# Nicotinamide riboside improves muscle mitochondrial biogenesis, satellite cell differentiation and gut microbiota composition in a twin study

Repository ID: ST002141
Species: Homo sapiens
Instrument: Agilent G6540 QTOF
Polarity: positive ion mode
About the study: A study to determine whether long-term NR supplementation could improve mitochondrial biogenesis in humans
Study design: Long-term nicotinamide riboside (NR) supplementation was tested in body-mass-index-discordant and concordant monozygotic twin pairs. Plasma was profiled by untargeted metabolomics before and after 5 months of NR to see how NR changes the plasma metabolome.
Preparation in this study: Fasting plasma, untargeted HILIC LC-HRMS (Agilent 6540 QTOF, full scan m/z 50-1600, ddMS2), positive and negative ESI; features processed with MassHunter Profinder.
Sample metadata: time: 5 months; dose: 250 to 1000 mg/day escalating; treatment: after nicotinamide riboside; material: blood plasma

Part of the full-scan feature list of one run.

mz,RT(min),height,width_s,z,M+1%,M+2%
179.005,4.10,1.7e3,5,-,-,-
365.342,4.10,4.2e2,7,-,-,-
234.223,4.11,6.8e2,10,-,-,-
283.174,4.11,5.4e2,10,-,-,-
192.138,4.12,1.9e3,44,-,-,-
184.133,4.12,5.0e2,4,-,-,-
133.084,4.12,4.1e2,5,-,-,-
251.186,4.13,8.3e2,10,-,-,-
312.326,4.13,7.3e2,6,-,-,-
923.014,4.13,5.3e2,35,-,-,-
143.118,4.14,1.0e3,12,-,-,-
378.326,4.14,6.3e2,7,-,-,-
227.174,4.15,1.2e3,12,-,-,-
664.456,4.15,8.7e2,17,1,29,-
347.314,4.15,6.6e2,15,-,-,-
256.177,4.15,6.4e2,4,-,-,-
222.112,4.15,5.4e2,9,-,-,-
152.071,4.15,5.3e2,8,-,-,-
115.085,4.15,4.2e2,3,-,-,-
242.223,4.17,6.6e2,20,-,-,-
266.221,4.17,6.0e2,6,-,-,-
223.155,4.17,5.5e2,4,-,-,-
146.093,4.18,1.1e3,3,-,-,-
175.072,4.18,1.0e3,4,-,-,-
333.301,4.18,7.3e2,5,-,-,-
724.509,4.18,5.7e2,2,-,-,-
356.077,4.18,4.5e2,20,-,-,-
244.190,4.19,1.0e3,4,-,-,-
227.154,4.19,7.4e2,6,-,-,-
146.118,4.19,4.4e2,9,-,-,-
197.128,4.19,4.4e2,10,-,-,-
228.196,4.20,2.2e3,35,-,-,-
339.345,4.20,1.0e3,11,-,-,-
679.511,4.20,9.1e2,17,-,-,-
382.378,4.20,5.9e2,5,-,-,-
211.143,4.20,5.4e2,4,-,-,-
309.229,4.20,5.0e2,10,-,-,-
708.499,4.20,4.4e2,7,-,-,-
243.207,4.20,3.9e2,7,-,-,-
103.955,4.21,1.8e3,34,-,-,-
224.128,4.21,1.0e3,7,-,-,-
114.065,4.21,9.6e2,18,-,-,-
237.234,4.21,7.0e2,12,-,-,-
155.117,4.21,6.1e2,10,-,-,-
238.190,4.21,5.5e2,7,-,-,-
174.122,4.22,7.2e2,10,-,-,-
300.201,4.22,6.6e2,9,-,-,-
392.290,4.22,4.6e2,8,-,-,-
174.125,4.23,8.3e2,15,-,-,-
496.338,4.23,8.0e2,9,1,36,-
168.122,4.23,7.3e2,6,-,-,-
282.280,4.23,5.0e2,6,-,-,-
157.170,4.23,4.1e2,8,-,-,-
131.049,4.24,2.6e3,3,-,-,-
149.060,4.24,2.4e3,3,-,-,-
124.087,4.24,2.1e3,50,-,-,-
258.109,4.24,1.5e3,4,-,-,-
565.567,4.24,6.5e2,13,-,-,-
680.516,4.24,5.1e2,12,-,-,-
181.133,4.24,4.7e2,12,-,-,-
422.352,4.24,4.0e2,4,-,-,-
202.179,4.24,3.9e2,6,-,-,-
103.054,4.25,1.1e3,4,-,-,-
210.049,4.25,9.9e2,3,-,-,-
828.532,4.25,9.1e2,4,1,47,-
402.099,4.25,6.4e2,6,-,-,-
157.131,4.25,5.8e2,4,-,-,-
142.095,4.25,5.1e2,6,-,-,-
243.135,4.25,5.0e2,12,-,-,-
171.148,4.25,4.9e2,21,-,-,-
126.065,4.25,4.9e2,4,-,-,-
364.141,4.25,4.3e2,5,-,-,-
210.161,4.26,7.9e2,5,-,-,-
199.130,4.26,6.4e2,12,-,-,-
257.225,4.26,6.4e2,3,-,-,-
226.024,4.26,6.1e2,4,-,-,-
350.114,4.26,4.3e2,5,-,-,-
312.230,4.27,7.5e2,5,-,-,-
299.138,4.27,6.3e2,15,-,-,-
229.196,4.27,5.2e2,7,-,-,-
289.292,4.27,4.9e2,12,-,-,-
185.165,4.27,4.5e2,8,-,-,-
226.159,4.28,1.2e3,70,-,-,-
114.056,4.28,1.2e3,31,-,-,-
336.316,4.28,7.8e2,14,-,-,-
223.153,4.28,5.4e2,9,-,-,-
145.986,4.28,4.0e2,5,-,-,-
262.251,4.28,3.9e2,8,-,-,-
428.336,4.29,7.5e2,16,-,-,-
196.145,4.29,6.7e2,4,-,-,-
170.128,4.29,6.4e2,18,-,-,-
195.184,4.29,4.9e2,9,-,-,-
197.130,4.29,4.4e2,9,-,-,-
538.541,4.30,6.1e2,7,-,-,-
127.086,4.30,4.2e2,21,-,-,-
391.284,4.31,1.3e3,34,-,-,-
394.165,4.31,8.3e2,6,-,-,-
226.180,4.31,7.1e2,4,-,-,-
309.225,4.31,3.9e2,7,-,-,-
172.098,4.32,9.3e2,3,-,-,-
794.548,4.32,9.3e2,4,1,63,-
312.156,4.32,9.0e2,8,-,-,-
224.129,4.32,8.0e2,4,-,-,-
224.174,4.32,4.5e2,12,-,-,-
80.947,4.32,4.3e2,18,-,-,-
310.134,4.32,4.2e2,3,-,-,-
155.117,4.32,3.9e2,24,-,-,-
337.143,4.33,2.0e3,9,-,-,-
202.119,4.33,2.0e3,6,-,-,-
408.181,4.33,8.2e2,8,-,-,-
257.223,4.33,6.0e2,4,-,-,-
111.091,4.33,5.5e2,20,-,-,-
469.438,4.33,5.4e2,4,-,-,-
295.211,4.33,5.2e2,6,-,-,-
311.312,4.34,8.4e2,11,-,-,-
281.113,4.34,7.6e2,5,-,-,-
249.134,4.34,6.3e2,4,-,-,-
130.065,4.35,2.3e3,4,1,15,-
409.186,4.35,2.2e3,4,-,-,-
265.034,4.35,1.3e3,4,-,-,-
688.170,4.35,9.3e2,2,-,-,-
446.136,4.35,7.5e2,5,-,-,-
213.195,4.35,4.4e2,13,-,-,-
256.174,4.35,4.2e2,14,-,-,-
416.147,4.35,4.2e2,13,-,-,-
118.065,4.36,2.4e3,4,1,13,-
227.079,4.36,2.3e3,2,-,-,-
249.061,4.36,2.0e3,4,-,-,-
115.054,4.36,1.7e3,4,-,-,-
117.057,4.36,1.7e3,3,-,-,-
170.060,4.36,1.3e3,4,-,-,-
142.065,4.36,1.3e3,4,-,-,-
375.098,4.36,1.2e3,4,1,36,-
196.022,4.36,1.0e3,6,-,-,-
359.125,4.36,8.8e2,20,-,-,-
476.189,4.36,6.4e2,3,-,-,-
867.543,4.36,6.1e2,4,-,-,-
157.076,4.36,5.4e2,5,-,-,-
702.162,4.36,5.2e2,2,-,-,-
520.058,4.36,4.8e2,4,-,-,-
192.066,4.37,2.4e3,3,-,-,-
333.299,4.37,6.7e2,20,-,-,-
222.112,4.37,6.6e2,12,-,-,-
541.232,4.37,6.2e2,4,-,-,-
432.121,4.37,6.1e2,5,-,-,-
491.106,4.37,5.3e2,3,-,-,-
160.075,4.37,5.0e2,4,-,-,-
350.110,4.37,4.7e2,7,-,-,-
346.154,4.37,4.3e2,2,-,-,-
141.102,4.37,4.2e2,15,-,-,-
115.086,4.38,1.4e3,5,-,-,-
136.076,4.38,4.4e2,4,-,-,-
175.108,4.39,6.9e2,24,-,-,-
171.112,4.39,4.1e2,7,-,-,-
244.192,4.40,1.1e3,15,-,-,-
59.060,4.40,8.2e2,7,-,-,-
227.174,4.40,8.2e2,10,-,-,-
145.984,4.40,4.5e2,10,-,-,-
425.366,4.41,5.9e2,18,-,-,-
272.232,4.41,4.8e2,6,-,-,-
109.076,4.42,5.9e2,12,-,-,-
300.142,4.42,5.4e2,4,-,-,-
186.116,4.42,4.5e2,6,-,-,-
299.139,4.43,1.3e3,4,-,-,-
224.131,4.43,9.0e2,3,-,-,-
129.102,4.44,9.6e2,24,-,-,-
243.286,4.44,6.7e2,16,-,-,-
351.329,4.45,5.3e2,16,-,-,-
257.221,4.45,4.7e2,5,-,-,-
202.180,4.45,4.7e2,15,-,-,-
157.169,4.45,4.5e2,7,-,-,-
281.193,4.45,4.2e2,10,-,-,-
538.534,4.45,4.0e2,6,-,-,-
382.379,4.46,7.7e2,7,-,-,-
251.155,4.46,4.6e2,3,-,-,-
188.134,4.46,4.4e2,5,-,-,-
226.183,4.46,4.1e2,5,-,-,-
89.060,4.47,6.3e2,6,-,-,-
169.098,4.47,5.6e2,7,-,-,-
497.423,4.48,6.9e2,8,-,-,-
316.320,4.48,6.2e2,33,-,-,-
234.221,4.48,5.7e2,6,-,-,-
263.139,4.49,1.2e3,2,-,-,-
428.385,4.49,6.4e2,7,-,-,-
90.935,4.49,4.3e2,5,-,-,-
197.127,4.49,4.0e2,11,-,-,-
202.119,4.50,1.4e3,7,-,-,-
242.223,4.50,5.2e2,9,-,-,-
426.364,4.50,3.9e2,4,-,-,-
168.123,4.51,1.1e3,6,-,-,-
435.322,4.51,4.8e2,10,-,-,-
707.490,4.52,6.1e2,21,-,-,-
212.174,4.52,6.0e2,5,-,-,-
702.534,4.52,5.6e2,5,-,-,-
384.346,4.53,1.2e3,13,1,30,-
394.166,4.53,5.6e2,14,-,-,-
154.084,4.53,4.4e2,3,-,-,-
469.387,4.53,4.0e2,2,-,-,-
794.548,4.54,9.4e2,4,1,50,-
276.195,4.54,6.3e2,13,-,-,-
